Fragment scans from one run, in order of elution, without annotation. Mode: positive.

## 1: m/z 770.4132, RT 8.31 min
mz,intensity
685.437,999
686.439,512
687.442,126

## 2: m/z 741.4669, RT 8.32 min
mz,intensity
495.268,712
496.272,326
551.329,843
552.333,313
607.392,999
608.395,373
663.457,505
664.456,290
665.461,116
685.439,274

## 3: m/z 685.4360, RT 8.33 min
mz,intensity
685.436,999

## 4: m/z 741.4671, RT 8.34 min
mz,intensity
495.267,762
496.271,265
551.330,999
552.331,371
553.336,94
607.392,881
608.395,446
663.453,683
664.454,250
685.435,222

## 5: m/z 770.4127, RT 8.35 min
mz,intensity
685.433,999
686.438,432
687.440,107

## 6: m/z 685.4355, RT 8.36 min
mz,intensity
685.436,999

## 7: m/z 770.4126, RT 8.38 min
mz,intensity
685.435,999
686.440,508
687.444,108

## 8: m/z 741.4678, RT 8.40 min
mz,intensity
80.051,172
495.266,938
496.269,238
551.327,851
552.334,408
607.388,999
608.395,493
663.454,614
664.455,293
685.437,221

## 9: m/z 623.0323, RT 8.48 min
mz,intensity
393.971,133
413.973,165
415.971,102
455.989,182
475.994,184
477.995,201
540.005,848
541.007,73
558.013,219
623.032,999

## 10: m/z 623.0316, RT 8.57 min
mz,intensity
393.969,102
413.980,169
415.971,109
455.993,204
475.991,225
477.990,334
540.008,999
541.015,118
558.016,332
623.033,845

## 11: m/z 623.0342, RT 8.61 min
mz,intensity
393.969,87
415.971,130
455.985,112
475.990,88
477.990,233
540.005,767
541.009,182
558.012,307
621.431,114
623.032,999

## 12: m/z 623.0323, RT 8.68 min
mz,intensity
393.971,288
395.969,93
413.975,158
415.969,204
455.991,187
477.989,324
540.005,769
558.014,329
559.022,107
623.033,999

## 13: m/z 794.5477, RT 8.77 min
mz,intensity
130.158,220
132.103,285
132.140,188
495.266,499
551.328,999
552.333,260
607.392,985
608.393,572
663.454,842
664.458,442

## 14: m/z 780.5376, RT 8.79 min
mz,intensity
118.089,133
118.124,999
495.266,308
496.264,109
551.327,389
552.330,158
607.395,529
608.396,242
663.453,472
664.454,135

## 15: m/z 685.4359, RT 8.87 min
mz,intensity
683.582,6
685.435,999

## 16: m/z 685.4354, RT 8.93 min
mz,intensity
685.436,999

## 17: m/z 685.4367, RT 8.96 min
mz,intensity
682.572,5
685.436,999

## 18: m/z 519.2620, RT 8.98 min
mz,intensity
473.324,36
517.372,93
519.262,999

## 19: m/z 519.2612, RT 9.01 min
mz,intensity
107.967,35
176.069,33
293.139,34
369.158,34
517.379,71
519.261,999

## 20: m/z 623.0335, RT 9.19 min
mz,intensity
393.972,104
413.979,87
415.972,73
455.989,142
475.992,122
477.989,280
540.006,756
541.009,65
558.015,238
623.032,999

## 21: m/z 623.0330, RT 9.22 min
mz,intensity
393.971,185
413.979,117
415.974,113
455.987,152
475.995,138
477.989,250
540.006,754
541.010,85
558.015,278
623.034,999

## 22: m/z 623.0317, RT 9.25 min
mz,intensity
393.972,147
413.977,127
415.972,100
455.990,133
475.997,94
477.992,282
540.005,838
541.009,79
558.017,266
623.032,999

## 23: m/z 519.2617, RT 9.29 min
mz,intensity
107.969,65
172.979,29
182.912,29
184.889,117
186.996,37
242.844,52
244.845,34
244.955,45
266.892,29
519.261,999

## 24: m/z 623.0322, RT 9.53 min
mz,intensity
393.971,156
413.977,115
415.973,106
455.988,149
475.993,188
477.990,305
540.007,844
541.009,111
558.018,283
623.033,999

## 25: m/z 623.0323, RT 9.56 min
mz,intensity
393.970,160
413.978,113
415.974,121
455.987,142
475.994,183
477.989,331
540.007,863
541.010,95
558.017,338
623.032,999

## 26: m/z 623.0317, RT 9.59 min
mz,intensity
393.972,150
413.975,109
415.974,118
455.988,146
475.996,175
477.989,287
540.007,754
541.008,93
558.016,288
623.032,999

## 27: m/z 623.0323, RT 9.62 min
mz,intensity
393.972,138
413.978,104
415.972,99
455.988,119
475.994,146
477.990,295
540.006,821
541.008,82
558.018,271
623.032,999

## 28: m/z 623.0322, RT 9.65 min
mz,intensity
393.972,177
413.978,93
415.974,106
455.987,148
475.995,189
477.989,291
540.006,772
541.008,104
558.018,284
623.032,999

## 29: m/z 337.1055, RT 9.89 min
mz,intensity
101.951,516
119.961,281
137.974,93
155.983,171
178.949,117
179.965,435
197.975,908
198.983,93
199.972,125
215.987,999

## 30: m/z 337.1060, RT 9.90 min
mz,intensity
101.952,615
119.961,252
137.972,190
155.982,108
178.947,121
179.965,501
196.957,154
197.975,999
198.986,149
215.987,952

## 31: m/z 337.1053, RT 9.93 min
mz,intensity
101.951,541
119.962,209
137.972,236
155.982,147
178.946,133
179.966,289
196.958,104
197.976,999
198.984,96
215.987,990

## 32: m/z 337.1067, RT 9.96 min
mz,intensity
101.951,410
119.962,151
137.972,177
155.982,119
179.964,256
181.960,99
197.975,999
198.985,136
215.987,899
275.988,98

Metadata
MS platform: impact HD
Study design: Stability test of a mixture of 33 dietary reference standards analysed by LC-MS/MS in positive mode. Runs include standard mixture samples, blanks, internal standard and QC runs.
Run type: standard
Material: mixture of 33 dietary reference standards
Dataset: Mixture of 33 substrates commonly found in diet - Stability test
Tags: chemical standards, food compounds
